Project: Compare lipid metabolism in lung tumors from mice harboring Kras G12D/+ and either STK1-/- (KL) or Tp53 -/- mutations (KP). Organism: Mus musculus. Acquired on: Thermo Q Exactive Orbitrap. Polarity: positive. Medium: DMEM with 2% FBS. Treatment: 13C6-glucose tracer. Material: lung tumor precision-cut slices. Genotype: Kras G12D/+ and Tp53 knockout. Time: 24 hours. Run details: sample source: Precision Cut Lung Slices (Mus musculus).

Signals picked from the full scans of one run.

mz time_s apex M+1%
618.619 877 5.5e7 43
646.577 877 2.1e7 39
894.695 879 2.7e7 60
672.593 879 1.4e7 43
839.812 879 1.3e7 -
823.758 879 4.4e7 -
900.785 879 2.3e7 -
825.765 881 1.6e8 53
824.762 881 1.8e7 -
835.798 882 1.9e7 -
662.645 882 1.8e7 -
837.805 882 1.8e7 52
833.792 882 1.5e7 -
822.755 883 7.9e7 -
870.696 883 2.1e7 58
644.634 883 1.4e7 51
836.802 883 1.2e7 -
925.796 884 1.3e7 -
940.739 886 1.3e7 -
899.781 889 2.8e8 -
897.774 889 8.0e7 43
866.724 889 2.2e7 60
648.593 889 2.1e7 41
904.735 889 1.2e7 50
676.660 891 1.5e7 48
896.771 892 1.2e8 -
840.729 892 3.0e7 52
846.749 892 1.7e7 56
900.796 892 4.9e8 -
902.808 892 6.7e7 28
909.813 892 1.5e7 69
966.754 893 1.2e7 70
901.804 895 2.1e8 -
950.817 895 4.0e7 68
794.714 899 1.2e7 -
792.708 900 7.8e7 56
843.732 902 2.0e8 54
632.634 906 4.0e8 46
672.626 906 1.9e7 47
1301.286 906 1.7e7 51
650.645 907 4.8e8 48
654.658 907 1.3e7 41
1300.283 908 1.8e7 -
676.660 912 1.9e8 51
658.650 912 1.3e8 49
599.504 912 2.0e7 41
1449.981 913 1.3e7 88
1467.008 913 1.9e7 84
830.664 915 2.3e7 53
882.791 917 1.1e8 64
916.739 917 3.5e7 67
877.805 919 2.9e8 32
884.797 919 2.2e7 26
876.800 921 5.0e8 -
881.757 921 1.5e7 -
942.755 923 1.9e7 68
872.713 925 2.2e7 49
600.593 925 1.8e7 45
565.556 926 2.0e7 40
583.566 926 1.8e7 37
785.739 926 1.2e7 61
652.661 933 1.3e8 47
892.739 933 5.3e7 65
818.724 933 5.3e7 54
926.800 933 3.1e7 -
875.781 937 2.9e8 -
872.771 937 2.0e8 62
678.676 937 2.6e7 49
925.796 940 7.6e7 -
922.786 940 5.5e7 67
877.788 940 3.6e7 25
646.650 940 2.2e7 47
880.736 940 1.3e7 -
664.660 940 2.9e7 48
1016.770 946 2.2e7 75
942.754 948 3.4e7 67
876.801 950 1.4e7 -
842.724 950 2.5e7 -
1469.023 950 1.6e7 93
927.821 952 9.5e7 34
976.833 952 2.3e7 -
854.760 952 2.0e7 -
977.837 954 1.6e7 -
855.763 956 1.2e7 -
865.827 957 1.7e7 -
926.817 957 1.3e8 -
853.787 957 6.0e7 24
859.808 957 1.8e7 -
864.823 957 1.3e7 -
857.800 958 1.2e7 71
861.814 959 2.5e7 65
860.811 959 1.4e7 -
851.781 959 3.5e8 54
848.771 959 1.8e8 59
856.736 959 1.3e7 57
868.739 967 7.1e7 58
727.566 969 1.4e7 55
744.593 970 1.7e7 59
678.676 976 1.4e8 49
660.665 976 1.0e8 48
992.770 976 5.3e7 72
951.812 980 2.3e7 39
942.755 982 6.9e7 70
901.797 983 1.4e8 -
898.787 984 1.1e8 63
844.739 984 6.0e7 61
902.814 987 3.0e8 47
908.806 987 5.3e7 65
584.561 987 2.0e7 39
858.791 988 5.0e7 62
952.833 988 2.8e7 73
900.794 988 2.6e7 -
975.812 988 1.5e7 42
972.802 989 2.2e7 68
768.708 989 5.3e7 49
968.770 996 1.0e8 71
746.681 996 1.9e7 54
864.802 996 1.8e7 -
896.762 996 1.3e7 -
880.719 1000 1.5e7 64
880.776 1005 1.8e7 65
879.803 1007 3.0e7 -
928.815 1007 1.3e7 -
877.796 1008 1.5e8 -
874.787 1008 1.3e8 -
876.793 1008 3.2e7 -
875.790 1009 8.3e7 -
878.799 1009 7.9e7 -
835.795 1013 1.4e7 29
918.755 1015 9.0e7 66
834.791 1015 2.5e7 -
871.758 1018 2.7e7 29
794.724 1024 2.2e8 55
818.724 1024 1.3e7 61
868.740 1029 2.9e8 63
873.694 1029 1.8e7 60
924.802 1030 2.0e7 -
944.770 1031 9.3e7 68
927.812 1031 2.4e7 -
925.805 1031 1.3e7 -
894.755 1036 9.9e7 64
902.817 1039 5.1e7 -
948.802 1039 4.0e7 69
885.810 1039 2.6e7 -
994.786 1039 1.4e7 70
884.807 1045 4.2e7 -
903.820 1045 3.4e7 -
928.834 1047 3.6e7 -
929.837 1051 2.4e7 -
930.791 1051 2.3e7 63
920.771 1052 7.8e7 -
922.777 1052 1.7e7 -
921.774 1055 4.9e7 -
900.802 1058 1.6e7 -
968.770 1060 1.3e8 70
820.739 1060 7.3e7 58
894.755 1061 1.2e8 64
844.739 1061 8.9e7 59
973.725 1061 1.3e7 66
790.561 1080 2.1e7 47
